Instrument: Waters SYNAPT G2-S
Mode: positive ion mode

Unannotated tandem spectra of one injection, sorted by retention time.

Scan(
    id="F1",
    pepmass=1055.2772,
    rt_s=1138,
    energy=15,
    x=[355.062, 281.045, 221.080, 341.012, 1055.282, 282.048, 429.077, 207.031, 356.063, 222.082, 147.063, 341.019, 283.043, 295.097, 357.064, 266.992, 343.012, 505.100, 503.094, 430.078, 579.114, 73.046, 535.462, 577.118, 431.074, 284.044, 342.015, 268.992],
    height=[1000, 578, 476, 436, 371, 354, 325, 277, 240, 191, 188, 172, 137, 122, 121, 116, 104, 101, 98, 89, 83, 82, 77, 76, 75, 75, 70, 66]
)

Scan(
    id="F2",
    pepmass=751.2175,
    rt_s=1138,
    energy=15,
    x=[227.195, 735.575, 163.111, 628.358, 569.209, 636.295, 751.209, 398.225, 751.227, 227.199, 112.074, 691.803, 702.928, 292.133, 510.410],
    height=[1000, 976, 955, 891, 870, 721, 669, 636, 583, 553, 445, 382, 339, 318, 297]
)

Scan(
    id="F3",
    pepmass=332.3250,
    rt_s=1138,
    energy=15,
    x=[332.325, 240.264, 91.053, 241.268, 92.057, 58.064, 242.271],
    height=[1000, 521, 203, 82, 12, 11, 7]
)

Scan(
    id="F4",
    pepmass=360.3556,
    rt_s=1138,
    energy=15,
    x=[360.355, 268.296, 269.299, 91.053, 334.900, 270.302, 149.019, 136.109, 268.921, 289.813, 223.934],
    height=[1000, 490, 163, 144, 11, 8, 7, 6, 5, 5, 5]
)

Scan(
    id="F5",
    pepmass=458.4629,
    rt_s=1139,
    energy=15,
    x=[458.463, 366.402, 212.235, 367.407, 213.236, 367.422, 91.053, 198.218, 368.406, 324.060, 320.173, 365.920, 352.794, 159.958, 441.097, 138.923, 367.092, 367.438, 293.999, 306.309, 171.210, 349.162, 368.104, 401.337, 451.652, 315.326, 320.924, 240.261],
    height=[1000, 611, 363, 161, 49, 30, 25, 25, 21, 17, 16, 15, 14, 13, 13, 13, 12, 12, 12, 12, 11, 11, 11, 11, 11, 11, 11, 10]
)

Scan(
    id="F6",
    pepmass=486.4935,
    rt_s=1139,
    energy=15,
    x=[486.494, 394.432, 240.264, 395.435, 212.234, 241.268, 213.233, 226.249, 481.708, 396.444, 277.047, 58.066, 371.149, 212.031, 277.066, 428.251, 247.036, 376.016, 59.060, 400.967, 314.098, 372.130, 319.117, 407.124, 453.204, 410.354, 390.133, 58.063],
    height=[1000, 409, 131, 124, 100, 31, 25, 25, 23, 23, 22, 19, 18, 18, 17, 17, 15, 15, 15, 14, 13, 13, 13, 13, 13, 12, 12, 12]
)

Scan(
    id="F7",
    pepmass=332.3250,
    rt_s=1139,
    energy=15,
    x=[332.325, 240.264, 91.053, 241.268, 92.057, 58.065],
    height=[1000, 501, 204, 103, 16, 10]
)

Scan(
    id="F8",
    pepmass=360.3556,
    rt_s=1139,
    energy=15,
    x=[360.355, 268.295, 91.053, 269.297, 58.064, 92.056, 300.743, 203.058, 290.701, 341.986, 270.301, 156.884, 330.319, 208.077, 303.239],
    height=[1000, 479, 162, 86, 16, 14, 9, 7, 7, 6, 6, 6, 6, 6, 6]
)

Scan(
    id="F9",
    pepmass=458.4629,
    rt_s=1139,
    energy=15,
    x=[458.463, 366.399, 212.233, 367.408, 366.407, 91.053, 367.401, 213.240, 316.175, 430.183, 368.411, 342.321, 58.065, 318.140, 272.055, 213.231, 182.056, 278.134, 367.107, 282.183, 360.194, 429.092, 341.014, 198.214, 245.753, 347.347, 327.903, 366.713],
    height=[1000, 254, 252, 191, 170, 70, 57, 43, 24, 18, 18, 16, 15, 14, 13, 13, 13, 12, 12, 12, 11, 11, 11, 10, 10, 10, 10, 10]
)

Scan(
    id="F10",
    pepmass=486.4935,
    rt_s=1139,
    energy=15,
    x=[486.492, 394.435, 212.231, 240.263, 395.433, 198.219, 395.443, 396.440, 91.053, 241.267, 260.122, 208.133, 213.231, 241.261, 394.470, 211.104, 126.127, 394.931, 128.068, 277.117, 298.334, 149.093, 286.237, 396.370, 215.097, 247.039, 396.452, 280.155],
    height=[1000, 526, 130, 108, 108, 58, 48, 48, 42, 37, 34, 31, 27, 26, 26, 25, 22, 21, 21, 20, 17, 16, 16, 16, 14, 14, 13, 13]
)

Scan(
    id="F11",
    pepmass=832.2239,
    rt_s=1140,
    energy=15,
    x=[355.063, 221.081, 281.046, 832.222, 266.996, 356.063, 357.059, 282.046, 147.064, 341.011, 207.027, 222.081, 326.962, 400.974, 342.009, 343.009, 429.077, 415.025, 283.044, 73.046, 503.100, 504.097, 149.042, 431.080, 417.019, 267.997, 401.974, 577.121],
    height=[1000, 485, 438, 301, 279, 277, 222, 179, 178, 165, 146, 106, 102, 98, 96, 92, 92, 86, 80, 70, 70, 47, 45, 44, 41, 41, 38, 37]
)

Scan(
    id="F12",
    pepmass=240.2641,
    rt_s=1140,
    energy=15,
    x=[240.262, 240.267, 184.071, 178.806, 226.056, 184.033, 174.099, 187.096, 140.964, 222.165, 181.089, 159.092, 144.083, 184.129, 98.095, 91.053],
    height=[1000, 469, 204, 141, 138, 116, 104, 100, 97, 97, 88, 75, 69, 63, 50, 47]
)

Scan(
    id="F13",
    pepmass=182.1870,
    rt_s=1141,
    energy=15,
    x=[182.188, 170.093, 115.060, 142.030, 76.948, 69.035],
    height=[1000, 412, 294, 279, 221, 206]
)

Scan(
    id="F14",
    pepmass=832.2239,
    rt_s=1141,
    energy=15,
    x=[355.063, 281.045, 221.081, 832.221, 341.013, 356.066, 147.064, 266.994, 357.059, 207.030, 342.014, 415.032, 326.960, 267.995, 430.079, 267.000, 282.047, 429.079, 149.042, 222.081, 416.032, 503.099, 73.045, 343.010, 400.975, 504.097, 209.025, 222.087],
    height=[1000, 683, 415, 396, 244, 219, 214, 206, 201, 144, 128, 126, 124, 118, 99, 84, 80, 79, 78, 74, 64, 62, 61, 60, 59, 50, 44, 38]
)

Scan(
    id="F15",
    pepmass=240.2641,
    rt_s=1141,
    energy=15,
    x=[240.263, 150.092, 151.082, 93.069, 222.201, 196.077, 184.033, 200.081, 228.088, 232.872, 72.079, 191.064, 216.153, 168.043],
    height=[1000, 145, 113, 104, 92, 83, 74, 71, 68, 56, 53, 47, 47, 42]
)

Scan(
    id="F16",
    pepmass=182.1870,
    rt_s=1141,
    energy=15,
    x=[71.942, 182.184, 76.018, 139.987, 100.978, 85.944, 94.064, 83.086],
    height=[1000, 415, 372, 319, 255, 213, 170, 149]
)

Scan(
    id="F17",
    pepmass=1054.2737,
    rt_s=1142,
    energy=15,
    x=[355.062, 281.046, 1054.277, 221.081, 356.060, 207.029, 341.008, 356.068, 429.084, 430.077, 266.995, 415.033, 282.044, 504.096, 357.056, 606.112, 147.061, 222.083, 503.102, 342.014, 283.043, 324.979, 369.115, 429.076, 415.026, 955.271, 357.063, 295.096],
    height=[1000, 779, 423, 403, 235, 200, 182, 172, 151, 140, 129, 109, 107, 89, 80, 66, 65, 63, 59, 59, 56, 54, 52, 49, 46, 45, 41, 39]
)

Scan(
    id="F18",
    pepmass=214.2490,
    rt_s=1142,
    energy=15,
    x=[134.992, 201.048, 135.922, 183.074, 119.059, 124.049, 89.986, 202.075],
    height=[1000, 683, 667, 583, 500, 467, 450, 417]
)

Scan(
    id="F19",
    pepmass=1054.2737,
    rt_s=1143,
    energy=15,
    x=[281.046, 355.064, 221.081, 1054.274, 429.083, 341.012, 356.065, 222.083, 207.029, 430.080, 282.049, 503.100, 357.062, 73.045, 342.014, 208.028, 504.099, 282.039, 505.101, 266.998, 415.026, 505.088, 415.033, 295.102, 416.035, 429.071, 283.040, 343.007],
    height=[1000, 896, 717, 525, 327, 313, 281, 223, 222, 209, 169, 148, 146, 136, 118, 117, 109, 94, 90, 75, 61, 56, 55, 52, 51, 50, 50, 47]
)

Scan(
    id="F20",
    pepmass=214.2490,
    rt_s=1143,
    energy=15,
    x=[174.127, 204.894, 186.123, 163.072, 175.126, 176.030, 187.044],
    height=[1000, 810, 712, 690, 548, 548, 476]
)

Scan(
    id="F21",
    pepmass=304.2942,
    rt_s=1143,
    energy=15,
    x=[304.295, 212.233, 91.053, 213.238, 92.057, 161.973, 58.063, 62.915, 277.116, 251.759, 81.886, 172.085, 206.975, 176.175, 159.141, 295.783, 151.051, 201.088, 236.907, 231.045, 143.085, 170.147, 240.095, 178.203, 124.042, 134.857, 301.175, 98.858],
    height=[1000, 598, 389, 128, 72, 21, 18, 17, 17, 16, 16, 15, 14, 14, 13, 13, 13, 13, 13, 12, 12, 12, 12, 11, 10, 10, 10, 10]
)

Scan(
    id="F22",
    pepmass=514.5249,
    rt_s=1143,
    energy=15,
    x=[514.525, 422.463, 240.264, 423.466, 241.276, 241.262, 226.250, 269.303, 344.270, 424.262, 425.180, 203.074, 332.135, 58.064, 268.291, 296.984, 497.464, 398.055, 423.362, 424.435, 218.747, 508.523, 401.108, 498.318, 318.314, 486.938, 284.877, 332.080],
    height=[1000, 460, 199, 84, 22, 20, 20, 19, 18, 18, 16, 15, 15, 15, 15, 15, 14, 13, 13, 13, 13, 12, 11, 11, 10, 10, 9, 9]
)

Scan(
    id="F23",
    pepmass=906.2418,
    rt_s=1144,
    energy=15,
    x=[341.011, 429.080, 355.063, 281.046, 906.239, 221.081, 430.080, 356.061, 266.993, 342.016, 282.051, 147.064, 207.027, 222.080, 283.053, 357.063, 431.080, 415.027, 342.007, 73.046, 343.008, 283.043, 282.043, 532.450, 417.020, 400.977, 295.105, 223.072],
    height=[1000, 915, 856, 673, 455, 419, 359, 349, 338, 264, 235, 220, 197, 164, 147, 143, 129, 120, 118, 113, 110, 108, 97, 90, 77, 69, 64, 64]
)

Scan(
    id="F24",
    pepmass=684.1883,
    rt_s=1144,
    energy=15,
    x=[341.012, 429.079, 355.064, 221.080, 207.028, 342.013, 684.188, 430.083, 266.994, 343.008, 147.064, 356.063, 281.047, 400.975, 431.077, 73.047, 267.993, 222.081, 324.979, 357.061, 149.041, 148.062, 223.077, 283.043, 282.045, 208.031, 401.978, 268.993],
    height=[1000, 590, 493, 416, 399, 352, 330, 314, 230, 225, 221, 179, 160, 141, 141, 123, 112, 111, 107, 81, 65, 64, 63, 57, 50, 47, 47, 43]
)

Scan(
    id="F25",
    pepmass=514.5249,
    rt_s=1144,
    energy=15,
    x=[514.525, 422.464, 423.465, 240.265, 241.269, 226.250, 400.138, 91.056, 462.367, 125.084, 212.237, 441.945, 214.119, 347.155, 348.152, 198.862, 423.178, 330.126, 345.130, 468.998, 471.445, 254.088, 268.297, 500.663, 312.103, 347.139, 397.151, 492.501],
    height=[1000, 399, 209, 169, 52, 36, 19, 18, 18, 13, 13, 12, 12, 11, 10, 10, 9, 9, 9, 9, 9, 8, 8, 8, 8, 8, 8, 8]
)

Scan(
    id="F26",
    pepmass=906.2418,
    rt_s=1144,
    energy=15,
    x=[341.011, 355.063, 429.083, 221.081, 281.046, 906.242, 356.062, 430.083, 266.994, 431.075, 222.082, 342.012, 207.028, 147.062, 415.028, 343.011, 207.023, 357.056, 282.051, 282.041, 73.045, 400.972, 283.044, 416.032, 267.001, 577.121, 286.871, 253.157],
    height=[1000, 978, 898, 571, 547, 474, 386, 373, 284, 250, 243, 221, 212, 164, 154, 115, 107, 107, 100, 95, 85, 80, 80, 74, 58, 56, 55, 54]
)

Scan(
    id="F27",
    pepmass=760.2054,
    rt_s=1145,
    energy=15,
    x=[281.046, 760.209, 341.010, 221.082, 283.043, 342.015, 282.049, 147.063, 417.025, 357.060, 207.028, 415.028, 282.043, 343.009, 505.096, 355.059, 222.083, 431.083, 327.959, 429.082, 284.044, 149.042, 209.022, 266.995, 341.017, 223.077, 342.007, 356.061],
    height=[1000, 491, 426, 424, 421, 276, 263, 238, 230, 222, 195, 187, 167, 162, 144, 143, 141, 137, 137, 127, 117, 114, 112, 111, 110, 102, 96, 91]
)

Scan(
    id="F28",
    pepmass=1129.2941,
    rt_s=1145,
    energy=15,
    x=[355.063, 281.046, 429.081, 1129.290, 221.080, 430.077, 341.009, 207.031, 282.046, 431.079, 356.066, 924.325, 357.062, 222.083, 415.029, 341.017, 295.093, 343.002, 147.063, 430.089, 267.995, 342.012, 326.956, 504.111, 208.025, 400.978, 283.042, 969.861],
    height=[1000, 901, 828, 748, 560, 525, 491, 433, 369, 328, 307, 243, 228, 209, 184, 171, 169, 168, 166, 164, 160, 157, 135, 121, 105, 104, 101, 94]
)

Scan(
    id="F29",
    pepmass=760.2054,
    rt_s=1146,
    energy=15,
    x=[281.045, 283.043, 760.206, 221.080, 147.063, 342.014, 356.064, 282.050, 341.010, 282.043, 73.046, 343.011, 505.095, 430.074, 417.028, 326.960, 207.026, 415.030, 503.102, 504.092, 357.065, 344.009, 222.079, 431.077, 343.003, 357.055, 355.065, 416.020],
    height=[1000, 598, 463, 418, 362, 305, 290, 270, 264, 208, 205, 174, 150, 147, 145, 143, 123, 119, 113, 109, 109, 109, 104, 102, 96, 93, 93, 89]
)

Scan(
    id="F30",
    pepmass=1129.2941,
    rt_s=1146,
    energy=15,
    x=[429.078, 355.063, 341.010, 281.049, 221.082, 281.042, 1129.306, 1129.280, 342.010, 356.065, 430.080, 359.347, 282.046, 266.994, 147.062, 207.030, 503.090, 504.105, 208.028, 400.970, 401.976, 267.998, 73.045, 415.026, 283.039, 295.095, 217.241, 295.103],
    height=[1000, 869, 868, 585, 512, 434, 432, 380, 322, 275, 262, 242, 222, 189, 175, 173, 159, 157, 132, 125, 122, 116, 110, 106, 105, 92, 88, 82]
)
